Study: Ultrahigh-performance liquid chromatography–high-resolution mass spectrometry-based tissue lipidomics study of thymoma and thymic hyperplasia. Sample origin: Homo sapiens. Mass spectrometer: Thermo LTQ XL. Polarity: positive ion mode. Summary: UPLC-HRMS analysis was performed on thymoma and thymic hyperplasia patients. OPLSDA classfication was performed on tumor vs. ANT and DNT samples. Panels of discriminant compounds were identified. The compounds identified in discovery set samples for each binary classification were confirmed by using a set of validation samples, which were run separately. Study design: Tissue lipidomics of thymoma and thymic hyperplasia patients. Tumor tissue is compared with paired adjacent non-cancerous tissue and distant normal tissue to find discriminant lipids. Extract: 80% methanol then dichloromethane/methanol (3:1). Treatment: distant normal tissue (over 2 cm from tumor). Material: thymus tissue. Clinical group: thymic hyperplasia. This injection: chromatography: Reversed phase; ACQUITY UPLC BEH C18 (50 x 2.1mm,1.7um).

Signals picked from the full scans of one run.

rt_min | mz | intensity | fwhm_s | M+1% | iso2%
11.19 | 151.061 | 3.2e3 | 27 | - | -
11.19 | 344.228 | 2.7e3 | 165 | - | -
11.21 | 644.597 | 5.3e3 | 18 | 43 | -
11.21 | 430.422 | 3.5e3 | 59 | - | -
11.21 | 816.637 | 2.9e3 | 32 | - | -
11.23 | 814.630 | 2.4e4 | 33 | - | -
11.23 | 863.852 | 2.8e3 | 16 | - | -
11.23 | 472.446 | 2.7e3 | 10 | - | -
11.23 | 966.237 | 2.6e3 | 9 | - | -
11.23 | 428.392 | 2.6e3 | 29 | - | -
11.24 | 172.133 | 6.5e3 | 37 | - | -
11.24 | 436.349 | 2.8e3 | 20 | - | -
11.26 | 429.444 | 3.6e3 | 15 | - | -
11.26 | 231.971 | 3.5e3 | 40 | - | -
11.26 | 312.363 | 2.6e3 | 12 | - | -
11.28 | 429.440 | 4.9e3 | 42 | - | -
11.28 | 151.096 | 3.0e3 | 66 | - | -
11.28 | 406.917 | 2.7e3 | 21 | - | -
11.28 | 232.050 | 2.5e3 | 46 | - | -
11.30 | 384.337 | 1.4e4 | 11 | 29 | -
11.30 | 157.134 | 6.1e3 | 21 | - | -
11.30 | 338.328 | 5.5e3 | 25 | - | -
11.30 | 256.176 | 3.7e3 | 59 | - | -
11.30 | 385.361 | 3.7e3 | 26 | - | -
11.30 | 430.398 | 3.3e3 | 8 | - | -
11.30 | 121.124 | 3.2e3 | 16 | - | -
11.31 | 815.633 | 1.2e4 | 33 | - | -
11.31 | 444.423 | 2.8e3 | 18 | - | -
11.31 | 428.393 | 2.7e3 | 15 | - | -
11.33 | 139.058 | 2.8e3 | 38 | - | -
11.37 | 754.574 | 2.8e4 | 17 | - | -
11.37 | 128.070 | 2.5e3 | 24 | - | -
11.39 | 200.146 | 4.5e3 | 12 | - | -
11.39 | 161.071 | 4.3e3 | 34 | - | -
11.42 | 755.576 | 1.2e4 | 18 | 24 | -
11.42 | 273.494 | 3.3e3 | 49 | - | -
11.42 | 172.076 | 2.5e3 | 8 | - | -
11.46 | 272.222 | 4.7e3 | 43 | - | -
11.46 | 966.215 | 2.8e3 | 14 | - | -
11.46 | 385.360 | 2.7e3 | 11 | - | -
11.51 | 231.971 | 3.7e3 | 15 | - | -
11.53 | 610.623 | 2.2e4 | 14 | - | -
11.53 | 384.337 | 1.5e4 | 11 | - | -
11.53 | 142.026 | 2.6e3 | 8 | - | -
11.54 | 565.566 | 2.3e4 | 13 | 33 | -
11.56 | 429.430 | 6.4e3 | 10 | - | -
11.56 | 716.566 | 2.7e3 | 8 | - | -
11.56 | 339.336 | 2.5e3 | 41 | - | -
11.58 | 611.626 | 6.7e3 | 17 | 33 | -
11.58 | 200.143 | 5.4e3 | 10 | - | -
11.58 | 429.367 | 3.5e3 | 42 | - | -
11.60 | 728.578 | 3.7e3 | 11 | - | -
11.61 | 198.274 | 8.5e3 | 21 | - | -
11.61 | 384.323 | 3.5e3 | 15 | - | -
11.61 | 444.423 | 2.5e3 | 22 | - | -
11.63 | 716.556 | 5.6e3 | 12 | - | -
11.65 | 200.139 | 4.8e3 | 5 | - | -
11.65 | 193.974 | 3.0e3 | 17 | - | -
11.69 | 123.091 | 5.1e3 | 128 | - | -
11.69 | 346.906 | 2.9e3 | 16 | - | -
11.70 | 338.329 | 6.2e3 | 15 | - | -
11.72 | 338.321 | 4.7e3 | 25 | - | -
11.72 | 272.259 | 2.8e3 | 51 | - | -
11.72 | 230.124 | 2.5e3 | 14 | - | -
11.74 | 772.584 | 3.6e3 | 36 | - | -
11.74 | 746.590 | 3.2e3 | 7 | - | -
11.74 | 966.199 | 3.2e3 | 13 | - | -
11.74 | 430.395 | 2.6e3 | 47 | - | -
11.74 | 730.574 | 2.6e3 | 16 | - | -
11.76 | 436.349 | 3.0e3 | 25 | - | -
11.77 | 429.431 | 6.3e3 | 11 | - | -
11.77 | 384.371 | 5.4e3 | 31 | - | -
11.79 | 200.141 | 6.4e3 | 17 | - | -
11.79 | 338.335 | 5.8e3 | 8 | - | -
11.79 | 430.421 | 2.8e3 | 68 | - | -
11.79 | 430.398 | 2.7e3 | 20 | - | -
11.81 | 151.035 | 1.1e4 | 117 | - | -
11.83 | 605.517 | 3.4e3 | 14 | - | -
11.84 | 429.416 | 1.1e4 | 38 | - | -
11.84 | 429.372 | 4.0e3 | 28 | - | -
11.84 | 151.061 | 3.2e3 | 47 | - | -
11.86 | 146.117 | 3.0e3 | 62 | - | -
11.88 | 384.330 | 6.2e3 | 22 | - | -
11.88 | 786.669 | 3.0e3 | 8 | - | -
11.90 | 200.143 | 5.4e3 | 12 | - | -
11.91 | 270.207 | 3.6e3 | 33 | - | -
11.93 | 386.359 | 3.7e3 | 13 | - | -
11.93 | 115.086 | 2.6e3 | 75 | - | -
11.93 | 147.055 | 2.5e3 | 29 | - | -
11.97 | 453.387 | 3.0e3 | 30 | - | -
11.99 | 384.337 | 1.3e4 | 42 | - | -
11.99 | 429.421 | 8.5e3 | 5 | 31 | -
11.99 | 172.153 | 5.2e3 | 20 | - | -
12.00 | 158.118 | 3.0e3 | 45 | - | -
12.02 | 198.276 | 7.9e3 | 13 | - | -
12.02 | 384.324 | 5.0e3 | 20 | - | -
12.02 | 430.396 | 2.7e3 | 24 | - | -
12.04 | 200.145 | 5.7e3 | 28 | - | -
12.04 | 429.366 | 3.1e3 | 16 | - | -
12.04 | 370.295 | 2.7e3 | 19 | - | -
